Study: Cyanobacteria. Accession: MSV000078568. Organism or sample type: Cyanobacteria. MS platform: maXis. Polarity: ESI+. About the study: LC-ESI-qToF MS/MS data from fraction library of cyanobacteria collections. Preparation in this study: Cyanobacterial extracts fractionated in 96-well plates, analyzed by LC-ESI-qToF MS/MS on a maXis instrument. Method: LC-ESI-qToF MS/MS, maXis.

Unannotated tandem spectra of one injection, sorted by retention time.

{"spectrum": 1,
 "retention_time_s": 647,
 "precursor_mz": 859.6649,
 "mass": [441.2942,442.3031,438.5011,439.5031,443.2932,244.9290,158.9601,660.7994,320.8651,796.8107,294.9453,329.0653,719.8945,634.8699,204.7660,406.9836,640.4485,237.1302],
 "y": [1000,286,203,172,165,160,131,114,105,102,95,93,93,91,89,88,86,84]}

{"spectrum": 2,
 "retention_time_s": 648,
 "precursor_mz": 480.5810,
 "mass": [441.2983,442.3016,226.9487,350.0341,307.8926,413.2154,478.5294,478.4874,276.1282,477.7563,411.7279,348.2973,406.2097,127.1514,343.8924,477.7965,169.1875,334.7842],
 "y": [1000,702,339,187,176,176,171,157,151,151,149,143,143,141,141,141,135,135]}

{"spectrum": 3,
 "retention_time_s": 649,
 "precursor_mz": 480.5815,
 "mass": [441.2954,442.2984,478.2738,232.2945,265.9608,337.1881,463.3836,226.9552,439.1568,141.9584,401.9207,478.5100,242.9274,188.1027,158.9604,425.4955,339.1792,412.0710],
 "y": [1000,251,251,215,201,201,194,190,190,186,186,183,179,168,165,165,161,161]}

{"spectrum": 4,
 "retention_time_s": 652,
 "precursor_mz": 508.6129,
 "mass": [441.2971,371.1668,226.9483,506.5580,256.2968,127.0366,442.2957,265.9669,256.2574,505.3248,112.0842,219.8906,227.9567,284.3002,184.8897,185.8901,319.8091,240.2572],
 "y": [1000,493,486,421,400,371,343,336,329,329,321,314,314,314,300,300,293,286]}

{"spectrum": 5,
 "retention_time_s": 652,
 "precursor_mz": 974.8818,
 "mass": [226.9494,362.9215,838.8342,294.9396,439.5006,566.8990,770.8519,634.8661,438.4930,522.5919,702.8658,158.9607,433.0115,523.3679,715.3781,608.9372,265.9669,430.9136],
 "y": [1000,224,191,173,157,153,151,145,139,139,139,128,108,106,104,102,96,96]}

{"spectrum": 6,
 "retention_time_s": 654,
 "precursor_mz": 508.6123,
 "mass": [441.3013,284.2923,371.1557,439.1466,506.5810,211.1202,372.1663,416.0316,257.2628,403.2063,308.8919,447.7847,490.5430,506.3615,505.2774,227.9498,283.1671,331.0977],
 "y": [1000,957,903,728,685,587,587,576,544,544,533,533,522,500,489,478,478,478]}

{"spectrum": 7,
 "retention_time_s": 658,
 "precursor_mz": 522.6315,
 "mass": [520.5789,455.3119,320.8600,270.3122,226.9521,388.8456,184.8876,442.1010,252.8752,457.3246,519.5259,456.3116,479.4328,322.2453,369.1755,386.8576,519.8113,441.3022],
 "y": [1000,828,536,407,372,372,338,266,262,247,243,220,213,209,209,209,209,198]}

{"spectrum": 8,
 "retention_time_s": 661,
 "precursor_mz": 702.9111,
 "mass": [226.9509,430.9102,362.9199,498.8980,699.9902,265.9613,158.9613,431.9158,701.3804,233.9320,120.0489,420.9128,298.9132,499.9055,271.0811,566.8816,320.8956,432.8500],
 "y": [1000,576,304,294,182,170,168,149,130,114,112,110,108,108,106,104,97,97]}

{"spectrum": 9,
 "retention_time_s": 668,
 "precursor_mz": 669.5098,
 "mass": [226.9470,498.9015,362.9242,430.9094,666.9772,312.2917,566.8896,667.4058,228.9565,311.2940,436.2756,648.7076,666.5678,197.9729,284.2620,441.3160,459.1366,456.2965],
 "y": [1000,509,379,372,330,267,267,239,207,196,182,179,161,158,158,158,158,154]}

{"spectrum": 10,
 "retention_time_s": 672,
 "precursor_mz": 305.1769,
 "mass": [303.1458,218.0215,293.8913,303.1201,284.0193],
 "y": [1000,708,583,542,514]}

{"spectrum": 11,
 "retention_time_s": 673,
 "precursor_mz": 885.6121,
 "mass": [226.9512,825.5305,455.3091,882.5264,430.9113,575.2697,883.5849,441.3011,362.9229,593.2709,549.2535,227.9527,826.5311,320.8566,870.3282,651.8647,311.0257,634.8830],
 "y": [1000,610,526,338,309,309,290,287,283,283,276,265,257,254,250,235,228,217]}

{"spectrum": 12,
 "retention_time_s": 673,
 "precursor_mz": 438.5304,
 "mass": [371.1645,357.1405,436.2221,215.2524,251.7696,421.8486,181.1151,370.1122,65.9001,129.9901,215.0772,214.2557,420.7007,436.4728,268.9682,371.2311,389.8111,390.8020],
 "y": [1000,322,263,257,252,252,246,246,240,240,234,228,222,222,216,216,205,205]}

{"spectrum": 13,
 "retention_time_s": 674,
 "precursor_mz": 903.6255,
 "mass": [226.9501,661.3009,575.2619,662.3047,576.2654,634.8755,871.5265,901.5905,566.8830,516.2357,622.2697,623.2842,547.2720,158.9641,520.2426,473.2318,593.2549,561.2546],
 "y": [1000,675,528,377,373,333,313,292,274,252,208,195,182,178,164,160,158,156]}

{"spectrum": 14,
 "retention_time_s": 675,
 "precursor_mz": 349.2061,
 "mass": [347.2503,347.1664,213.8375,274.8282,235.1320,307.2729,318.3147,216.9160,133.9818],
 "y": [1000,717,515,424,414,414,414,394,364]}

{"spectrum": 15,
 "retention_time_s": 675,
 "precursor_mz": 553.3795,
 "mass": [497.2770,498.2791,551.3550,499.2784,550.6179,460.2288,553.3742,442.2207,470.2095,441.2093,551.0323,551.6232,456.3345,226.9487,446.8479,500.2808,299.3354,550.4158],
 "y": [1000,403,327,212,158,102,97,81,78,73,73,71,70,63,61,59,58,58]}

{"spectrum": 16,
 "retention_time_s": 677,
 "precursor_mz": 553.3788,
 "mass": [497.2749,498.2759,551.3561,550.6299,441.2117,553.3719,499.2810,158.9624,442.2192,551.2344,285.7981,310.1586,309.2864,207.0875,337.1505,297.1260,284.9085,311.2953],
 "y": [1000,400,235,142,111,102,99,94,80,72,57,57,56,55,55,52,51,51]}

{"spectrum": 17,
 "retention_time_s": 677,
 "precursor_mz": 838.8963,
 "mass": [226.9491,430.9092,702.8566,566.8848,362.9205,565.0724,634.8583,294.9424,379.9202,771.4735,147.9918,573.1298,770.8498,133.0966,494.8268,636.8810,835.6429,448.3480],
 "y": [1000,385,273,253,226,138,116,112,104,96,92,92,90,86,86,86,86,84]}

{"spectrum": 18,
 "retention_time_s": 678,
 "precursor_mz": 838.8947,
 "mass": [226.9501,362.9265,566.8835,158.9597,702.8622,430.9139,770.8526,634.8699,771.8710,523.4818,265.9613,498.8978,430.9970,598.3019,698.5186,174.0287,771.4888,369.1745],
 "y": [1000,331,302,281,193,189,125,114,107,92,87,84,82,82,82,80,77,73]}

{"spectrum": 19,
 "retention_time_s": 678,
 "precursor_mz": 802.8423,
 "mass": [226.9497,430.9154,158.9613,498.9047,363.9351,362.9295,311.9341,265.9650,272.0976,733.5358,243.9456,634.8721,800.5064,146.1095,227.9555,393.1858,594.5787,724.3173],
 "y": [1000,298,267,261,140,113,106,90,90,86,84,84,84,83,81,81,81,81]}

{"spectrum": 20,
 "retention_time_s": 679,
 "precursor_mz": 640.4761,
 "mass": [158.9642,226.9509,365.8817,401.9294,635.2307,562.3799,143.0844,202.0805,455.3166,638.4603,108.0730,268.9517,436.9800,637.4178,369.2319,473.9130,174.9330,362.9220],
 "y": [1000,906,781,781,734,719,703,687,687,687,672,672,672,672,656,656,641,641]}

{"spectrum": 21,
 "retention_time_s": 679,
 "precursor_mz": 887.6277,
 "mass": [885.5524,226.9499,362.9268,827.5479,158.9622,460.2239,609.2825,825.5221,593.2736,320.9781,184.8873,575.2687,470.9202,216.9203,430.8988,487.2603,577.2640,592.2626],
 "y": [1000,152,148,143,119,73,73,70,67,65,64,61,60,58,55,54,54,54]}

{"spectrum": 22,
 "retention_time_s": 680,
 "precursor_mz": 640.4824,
 "mass": [283.2711,638.4512,311.2840,226.9539,569.3044,102.1279,505.0548,638.5920,162.9982,473.2987,574.8292,355.2889,374.8719,122.0902,371.1587,256.2169,397.0556,549.2568],
 "y": [1000,974,923,910,910,730,654,654,628,628,628,590,590,577,577,564,564,564]}

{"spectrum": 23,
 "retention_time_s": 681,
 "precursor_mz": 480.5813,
 "mass": [441.2961,442.3058,258.1153,162.1603,242.2851,311.2218,312.3147,247.2046,225.0438,477.2955,129.9786,402.4066,413.2708],
 "y": [1000,703,545,505,505,436,436,416,406,406,366,347,347]}

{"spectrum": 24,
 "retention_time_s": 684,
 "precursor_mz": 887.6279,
 "mass": [885.5533,226.9504,362.9257,827.5405,884.4311,784.7579,469.3197,515.2543,243.9449,825.5464,430.9128,542.5014,547.2681,646.8585,884.8437,668.5045,559.4360,630.4916],
 "y": [1000,520,225,204,144,138,136,130,125,123,113,113,113,110,108,106,102,102]}

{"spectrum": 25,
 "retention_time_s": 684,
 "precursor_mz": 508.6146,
 "mass": [256.3035,505.3443,506.5556,469.3357,441.2937,113.1323,506.6855,311.9365,340.8352,469.2082,129.9929,254.2842,362.9234,410.4051,221.0944,284.3077,424.1669,505.2797],
 "y": [1000,964,905,869,762,643,571,524,524,524,512,512,500,500,488,488,488,488]}

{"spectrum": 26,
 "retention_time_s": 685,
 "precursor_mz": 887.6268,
 "mass": [885.5499,226.9512,158.9619,827.5431,609.2823,828.5625,575.2581,325.8917,469.3350,534.2585,808.5039,719.8628,330.7095,829.5479,495.5623,812.5383,827.6135,885.7272],
 "y": [1000,748,328,272,269,224,214,210,203,186,176,172,169,165,162,162,159,159]}

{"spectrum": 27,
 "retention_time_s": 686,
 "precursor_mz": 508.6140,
 "mass": [469.3336,284.2895,371.1609,430.7857,470.3162,215.7896,126.1363,216.9225,259.1170,271.3182,204.0229,318.1771,439.2331,441.2986,158.9700,171.9969,446.9880,256.2611],
 "y": [1000,716,578,514,514,495,459,441,422,395,376,376,376,376,367,367,367,358]}

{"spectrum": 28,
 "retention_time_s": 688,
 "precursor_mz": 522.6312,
 "mass": [226.9511,520.5829,270.3177,320.8621,388.8579,184.8866,268.2936,252.8776,519.2767,519.3302,520.5360,321.8600,216.9235,456.3292,455.3141,490.8062,456.8362,520.4355],
 "y": [1000,994,940,773,682,491,467,461,455,449,437,407,389,383,365,353,347,347]}

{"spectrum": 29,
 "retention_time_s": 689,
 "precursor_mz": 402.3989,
 "mass": [283.2577,265.9578,265.0532,197.9798,284.2680,150.0860,232.9020,232.9870,399.2802,151.0932,400.3138,196.9841,268.9623,400.2154,400.2562],
 "y": [1000,952,595,512,512,500,500,488,476,453,440,429,429,417,369]}

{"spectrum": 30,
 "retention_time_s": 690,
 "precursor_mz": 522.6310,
 "mass": [520.4322,520.5818,320.8555,388.8552,184.8841,270.3117,270.2379,519.4959,456.8332,271.3219,456.3210,282.3235,519.8374,496.5871,407.2767,455.3097,462.5008,519.5768],
 "y": [1000,837,547,509,310,258,254,251,241,234,213,199,195,185,181,178,178,174]}

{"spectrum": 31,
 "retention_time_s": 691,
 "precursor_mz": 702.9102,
 "mass": [430.9080,226.9495,158.9613,699.4822,698.9851,566.8803,498.9003,362.9249,227.9565,699.9850,659.2685,700.5539,400.9573,228.9563,469.9129,111.9384,478.8762,233.1646],
 "y": [1000,459,350,329,205,165,137,131,120,105,101,84,83,71,71,70,70,67]}

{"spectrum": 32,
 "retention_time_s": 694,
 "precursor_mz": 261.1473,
 "mass": [259.1154,259.0287,259.0722,259.2816,116.0569,212.1215,203.1199,150.1034,103.9540,191.8990,258.1024,182.0776,259.1539,226.7638,214.9513,231.1819,200.8711,249.1516],
 "y": [1000,789,721,699,406,391,383,368,338,338,338,331,308,301,293,286,278,278]}

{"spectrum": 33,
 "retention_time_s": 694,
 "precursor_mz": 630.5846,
 "mass": [226.9494,158.9626,362.9236,352.3176,374.3040,430.9095,498.8935,353.3289,627.5245,628.3990,609.0741,359.8682,375.3111,628.9151,131.0860,166.9061,210.9029,235.1248],
 "y": [1000,630,559,430,396,344,330,281,237,219,215,204,196,196,193,181,174,170]}

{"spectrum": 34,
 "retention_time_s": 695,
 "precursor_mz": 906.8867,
 "mass": [226.9492,634.8777,770.8428,904.5657,903.5667,362.9250,661.2939,503.2312,702.8612,430.9135,129.9876,158.9608,515.2419,265.9647,608.2871,547.2606,498.9099,663.2912],
 "y": [1000,336,258,252,231,219,182,177,138,132,114,113,109,108,108,97,92,87]}

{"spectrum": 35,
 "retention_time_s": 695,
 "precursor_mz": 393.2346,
 "mass": [158.9650,226.9486,180.9969,363.2477,391.1633,259.9090,300.8153,281.1671,199.1429,391.2184,227.9505],
 "y": [1000,598,535,509,437,410,402,384,321,312,303]}

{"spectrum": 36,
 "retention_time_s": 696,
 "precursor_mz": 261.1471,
 "mass": [259.1102,195.1386,190.9782,188.9825,197.8923,233.1442,205.9523,233.0804,103.0328,146.9092,259.1396,152.9504,204.1113,190.9014,259.0769,253.8738,191.9681,212.0811],
 "y": [1000,605,588,479,470,462,454,412,395,395,395,370,370,361,361,344,336,336]}

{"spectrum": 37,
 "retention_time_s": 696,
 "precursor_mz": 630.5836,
 "mass": [226.9485,362.9259,430.9095,158.9621,235.1286,352.3150,374.3013,627.3705,122.0965,521.5753,353.3191,203.7872,316.3304,138.0840,162.9928,364.2654,566.9028,184.9681],
 "y": [1000,732,534,217,206,182,182,169,147,126,123,121,118,115,115,115,115,113]}

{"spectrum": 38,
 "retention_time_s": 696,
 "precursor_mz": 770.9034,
 "mass": [226.9504,430.9130,158.9616,362.9236,498.9002,566.8872,634.8710,702.8701,436.4682,592.1156,363.9312,608.8635,265.0814,147.1771,82.9299,191.1032,327.2263,394.2124],
 "y": [1000,255,243,218,216,215,215,131,99,91,86,86,81,79,77,77,77,77]}

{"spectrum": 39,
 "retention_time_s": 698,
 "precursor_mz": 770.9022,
 "mass": [226.9484,362.9206,634.8723,430.9141,158.9633,498.9010,294.9378,566.8839,265.9627,767.5456,500.9247,152.0728,526.3587,524.8256,155.1092,364.9492,108.0770,228.9541],
 "y": [1000,430,374,339,317,301,233,221,166,153,106,102,98,96,94,94,92,88]}

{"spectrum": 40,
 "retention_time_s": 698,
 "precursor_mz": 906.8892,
 "mass": [226.9491,904.5637,702.8561,430.9128,634.8791,770.8537,903.5649,362.9240,294.9305,158.9627,838.8459,460.2217,575.2568,227.9539,265.9584,869.5873,498.9028,606.2729],
 "y": [1000,321,317,309,263,252,245,241,227,169,134,133,129,123,114,112,109,101]}

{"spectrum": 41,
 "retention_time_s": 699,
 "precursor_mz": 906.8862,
 "mass": [226.9493,362.9271,430.9179,904.5670,494.5621,903.5536,227.9531,662.3101,702.8711,158.9622,634.8729,838.8481,770.8568,522.2330,839.8633,498.8988,575.2601,566.8929],
 "y": [1000,257,177,175,167,164,161,156,146,124,122,114,112,109,104,98,95,90]}

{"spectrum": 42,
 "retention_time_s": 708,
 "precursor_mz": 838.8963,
 "mass": [226.9497,566.8891,362.9256,771.4738,634.8759,158.9639,702.8574,498.8954,430.9098,703.8688,265.9591,294.9356,431.9197,174.9474,440.8827,438.1830,430.9679,256.9624],
 "y": [1000,302,286,182,180,167,161,151,129,112,111,86,83,80,75,73,72,70]}

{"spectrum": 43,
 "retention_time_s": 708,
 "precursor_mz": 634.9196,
 "mass": [362.9268,226.9505,158.9617,430.9115,631.5490,569.3229,633.4084,632.5449,363.9283,431.9155,227.1298,498.9032,299.3055,320.8563,569.3583,349.2639,609.6003,362.1564],
 "y": [1000,768,623,346,245,192,184,171,119,115,105,103,101,100,98,93,89,87]}

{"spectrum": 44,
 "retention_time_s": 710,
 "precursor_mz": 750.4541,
 "mass": [709.3811,711.3794,710.3787,712.3834,226.9486,748.8521,683.4403,746.8620,243.1136,740.0331,322.8744,693.3718,510.5625,324.8910,654.2992,746.9144,747.8475,258.1064],
 "y": [1000,744,389,205,204,151,138,126,96,96,93,86,84,83,83,83,83,77]}

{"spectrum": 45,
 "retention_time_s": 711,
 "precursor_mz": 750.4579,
 "mass": [709.3792,711.3784,710.3787,226.9508,712.3824,746.8441,362.9147,693.3532,747.8533,747.6509,266.1557,694.3623,494.5586,430.9206,306.8910,653.3069,713.3789,709.5306],
 "y": [1000,619,389,252,171,153,107,95,80,75,63,62,59,58,56,56,56,55]}

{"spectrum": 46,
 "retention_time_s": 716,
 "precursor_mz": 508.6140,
 "mass": [505.3353,382.2056,442.2926,243.1195,170.9652,184.8844,245.7770,473.2679,226.9576,371.1567,256.2995,438.2439,301.1787,364.8015,503.6061,155.0648,225.0740,506.5692],
 "y": [1000,913,899,841,812,768,768,768,754,725,696,652,638,638,638,623,623,623]}

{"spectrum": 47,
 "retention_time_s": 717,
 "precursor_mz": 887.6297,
 "mass": [575.2649,576.2639,547.2650,226.9480,515.2395,885.5535,461.2193,548.2702,430.9130,869.5591,516.2448,494.5719,352.8957,459.2177,610.2819,637.0286,702.8694,488.2458],
 "y": [1000,445,311,299,204,182,152,146,130,109,101,97,90,90,90,83,83,79]}

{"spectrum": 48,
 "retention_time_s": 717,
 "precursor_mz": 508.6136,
 "mass": [441.2972,226.9520,241.2860,423.1908,156.0728,372.1638,317.1457,162.9371,171.0616,439.1507,506.5777,188.0562,270.3148,390.1219,302.1708,467.3808,504.1471,267.9672],
 "y": [1000,936,688,570,549,549,538,527,527,506,495,462,452,452,441,419,419,409]}

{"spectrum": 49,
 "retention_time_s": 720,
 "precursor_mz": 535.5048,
 "mass": [265.9579,532.4511,254.2790,226.9457,430.9311,198.2390,284.2887,532.8566,532.5460,289.7782,269.3000,533.3531,158.9613,532.3526,340.3623,232.9763,337.8042,331.9372],
 "y": [1000,959,865,855,657,604,604,594,552,531,521,521,500,490,469,459,459,448]}

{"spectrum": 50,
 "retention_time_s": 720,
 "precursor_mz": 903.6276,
 "mass": [226.9491,430.9108,566.8824,770.8484,901.5607,498.9008,294.9381,589.2837,362.9259,158.9595,702.8743,606.2753,575.2635,704.3564,431.9172,834.8300,838.8360,901.7204],
 "y": [1000,277,199,190,188,173,172,135,132,126,111,109,106,96,93,88,88,87]}

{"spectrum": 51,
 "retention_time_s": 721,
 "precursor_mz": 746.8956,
 "mass": [709.3766,710.3808,711.3772,693.3446,744.8145,712.3696,653.3113,695.3460],
 "y": [1000,378,182,82,31,25,23,21]}

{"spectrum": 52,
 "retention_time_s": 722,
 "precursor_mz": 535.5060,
 "mass": [265.9628,226.9511,430.9180,533.4468,532.4615,298.2706,532.3344,395.2197,129.9869,533.5723,453.7922,232.9249,324.3588,362.9171,366.1205,533.3575,254.2757,464.5304],
 "y": [1000,679,537,438,420,333,333,309,302,296,278,271,271,271,271,265,259,253]}

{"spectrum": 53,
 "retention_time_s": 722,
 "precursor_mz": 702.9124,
 "mass": [430.9109,226.9501,158.9619,498.9008,362.9229,294.9319,566.8891,431.9170,289.1009,401.2237,292.0121,345.1535,432.9125,567.8845,621.8911,701.4047,361.1403,698.9882],
 "y": [1000,901,248,221,218,127,123,120,118,118,85,85,83,78,78,78,77,77]}

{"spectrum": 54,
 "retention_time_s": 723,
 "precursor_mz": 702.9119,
 "mass": [226.9495,430.9111,158.9638,362.9240,345.1597,147.1165,566.8835,698.9808,159.9651,701.3878,362.1534,498.9008,289.0934,294.9351,184.8893,699.9879,200.9781,267.0893],
 "y": [1000,911,579,293,204,147,138,133,132,130,126,125,110,106,98,96,91,89]}

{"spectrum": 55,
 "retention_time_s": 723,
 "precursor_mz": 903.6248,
 "mass": [226.9499,362.9292,770.8443,901.5579,158.9637,702.8503,520.2448,566.8934,283.2632,498.8989,517.2354,430.9095,634.8748,157.1058,883.5515,589.2850,899.7126,901.6517],
 "y": [1000,384,359,344,202,167,165,165,140,138,138,132,124,115,109,105,103,103]}

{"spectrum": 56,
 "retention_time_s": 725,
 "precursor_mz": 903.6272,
 "mass": [226.9507,770.8542,634.8766,901.5564,702.8591,430.9139,498.8985,771.8527,362.9293,566.8926,661.2978,520.2404,704.9990,901.7148,283.2641,515.2463,596.2595,519.2294],
 "y": [1000,278,261,235,208,193,164,150,144,135,124,107,102,101,99,99,98,89]}

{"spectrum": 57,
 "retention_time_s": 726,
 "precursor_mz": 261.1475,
 "mass": [259.1076,259.1464,259.0792,173.1029,248.8848,190.9816,259.0323,188.1268,76.8765,259.2788,197.1342,214.1323,236.1135,259.2229],
 "y": [1000,990,689,481,481,462,453,387,377,358,340,340,340,330]}

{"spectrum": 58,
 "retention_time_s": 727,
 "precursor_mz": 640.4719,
 "mass": [638.5009,637.3000,404.9084,399.2946,575.4436,401.9373,638.4447,283.2606,500.9095,302.0560,601.0162,268.9515,226.9497,428.8903,370.0849,158.9574,342.3381,481.7175],
 "y": [1000,960,851,797,770,730,689,662,662,649,621,608,594,594,581,567,567,554]}

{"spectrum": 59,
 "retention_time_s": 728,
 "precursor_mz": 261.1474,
 "mass": [259.1081,121.0388,178.9865,190.9795,259.0341],
 "y": [1000,982,643,643,625]}

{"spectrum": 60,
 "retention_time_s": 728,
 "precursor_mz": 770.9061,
 "mass": [226.9501,498.8999,430.9090,362.9271,158.9613,566.8883,634.8731,227.9487,702.8647,417.0287,108.0821,567.9067,294.9333,417.0025,132.9866,471.2347,673.9470,133.0945],
 "y": [1000,288,215,148,147,120,106,98,87,84,70,65,64,63,62,61,61,59]}

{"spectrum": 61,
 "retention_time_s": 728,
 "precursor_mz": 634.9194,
 "mass": [226.9505,362.9257,158.9625,430.9138,633.4159,227.9532,228.9554,498.8998,431.9103,363.9298,569.3071,566.8726,226.9123,283.2806,631.5890,90.9762,156.9889,159.9662],
 "y": [1000,791,593,315,190,167,108,105,99,97,90,84,83,83,74,73,73,71]}

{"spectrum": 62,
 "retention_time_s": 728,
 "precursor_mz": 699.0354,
 "mass": [226.9496,430.9127,158.9614,566.8890,697.4611,498.8948,362.9238,697.4128,634.8745,431.9197,281.0674,694.9828,289.0987,311.2985,363.9274,685.6539,601.4705,179.0264],
 "y": [1000,709,238,228,196,187,181,123,109,98,77,74,73,73,70,67,63,61]}

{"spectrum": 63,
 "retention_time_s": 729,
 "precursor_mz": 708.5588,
 "mass": [495.2672,663.4543,551.3280,664.4586,552.3312,496.2686,439.2039,607.3903,226.9497,705.4377,705.8120,608.4011,706.4804,609.4024,665.4631,158.9716,166.9146,440.2062],
 "y": [1000,853,513,412,257,223,201,172,92,91,78,75,70,67,61,59,58,58]}

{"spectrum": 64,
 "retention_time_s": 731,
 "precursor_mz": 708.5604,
 "mass": [495.2655,663.4558,551.3284,664.4576,439.2034,496.2685,552.3327,607.3901,608.3900,440.2038,497.2730,665.4570,384.1411,226.9501,553.3446,383.1414,609.3999,551.4704],
 "y": [1000,790,492,343,269,263,187,150,62,55,54,52,47,40,38,32,30,21]}

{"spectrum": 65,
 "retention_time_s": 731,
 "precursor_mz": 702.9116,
 "mass": [226.9503,430.9170,495.2660,663.4533,158.9635,362.9258,607.3806,701.4106,551.3317,566.8922,439.2031,431.9138,363.9232,699.9844,432.9217,498.8995,289.0949,226.2584],
 "y": [1000,941,837,735,468,267,227,205,203,196,193,161,129,128,121,117,109,99]}

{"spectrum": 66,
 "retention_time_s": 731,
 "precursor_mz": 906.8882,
 "mass": [226.9505,362.9239,770.8466,634.8771,245.1014,430.9131,243.0814,903.5764,158.9681,294.9438,702.8586,227.9579,250.1746,904.5726,838.8329,235.0969,242.2890,566.8812],
 "y": [1000,461,352,343,309,307,245,197,178,176,172,155,133,129,122,120,120,118]}

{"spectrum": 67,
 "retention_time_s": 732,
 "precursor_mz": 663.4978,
 "mass": [495.2630,439.2018,607.3907,383.1442,496.2677,551.3276,440.2049,158.9626,362.9290,430.9167,552.3298,441.2115,384.1408,661.4589,608.3949,327.0777,607.4472,609.3962],
 "y": [1000,814,381,323,307,299,216,210,208,200,179,174,168,149,128,119,105,99]}

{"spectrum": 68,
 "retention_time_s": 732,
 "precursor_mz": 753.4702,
 "mass": [685.4350,709.3793,711.3748,686.4359,710.3792,712.3799,226.9483,687.4421,713.3934,94.0638,447.8853,751.5103,439.1837,525.2912,693.3615,750.0059,489.1814,158.9576],
 "y": [1000,763,731,671,576,363,193,119,100,81,67,63,58,58,58,58,57,55]}

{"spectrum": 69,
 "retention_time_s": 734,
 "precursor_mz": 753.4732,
 "mass": [685.4327,686.4366,709.3769,711.3748,710.3810,712.3794,688.4474,687.4391,226.9479,158.9627,695.3486,693.3464,498.9091,709.4799,751.4772,471.3763,362.9203,551.3243],
 "y": [1000,461,419,259,209,177,93,86,81,64,54,49,48,47,44,39,38,38]}

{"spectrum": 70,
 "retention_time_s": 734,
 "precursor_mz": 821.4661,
 "mass": [685.4296,686.4372,687.4424,226.9494,227.9532,216.9223,158.9673,371.1687,163.1187,414.1325,585.2911,161.1079,232.8946,362.9200,485.2747,690.8739,774.4113,156.1367],
 "y": [1000,406,252,162,96,82,76,76,74,71,71,70,70,67,67,67,67,65]}

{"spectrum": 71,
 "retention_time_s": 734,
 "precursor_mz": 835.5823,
 "mass": [173.0774,226.9498,158.9640,174.0808,566.8853,702.8541,362.9225,498.8967,430.9137,634.8705,294.9374,176.1401,175.1201,771.4819,699.1326,770.8520,149.1076,115.0683],
 "y": [1000,955,321,285,233,231,205,203,164,148,120,111,104,95,85,83,79,78]}

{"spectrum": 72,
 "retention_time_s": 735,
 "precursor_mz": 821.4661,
 "mass": [685.4333,686.4321,362.9239,430.9104,162.1429,305.1012,385.2390,687.4444,800.8444,158.0932,161.1089,226.9485,227.9558,163.1201,469.9745,158.9630,162.1046,242.9323],
 "y": [1000,372,193,130,99,96,88,88,80,76,74,70,68,67,67,65,65,65]}

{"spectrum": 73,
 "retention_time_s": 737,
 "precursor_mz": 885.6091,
 "mass": [226.9504,158.9656,217.1012,825.5305,575.2656,430.9069,576.2642,634.8794,521.3845,881.5881,531.2506,815.4905,862.0681,451.2020,566.9389,610.9033,645.3886,811.3425],
 "y": [1000,646,547,523,463,235,225,218,193,189,186,179,179,172,172,168,168,161]}

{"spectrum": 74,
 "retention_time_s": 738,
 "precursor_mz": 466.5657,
 "mass": [463.7730,463.2952,158.9597,239.1454,449.4396,399.2778,265.9637,243.1218,438.6570,464.2947,294.9239,353.3916,206.9899,171.0661,401.2130,368.9784,446.9999,330.9930],
 "y": [1000,705,643,545,482,473,464,420,420,420,384,366,357,321,321,313,313,304]}
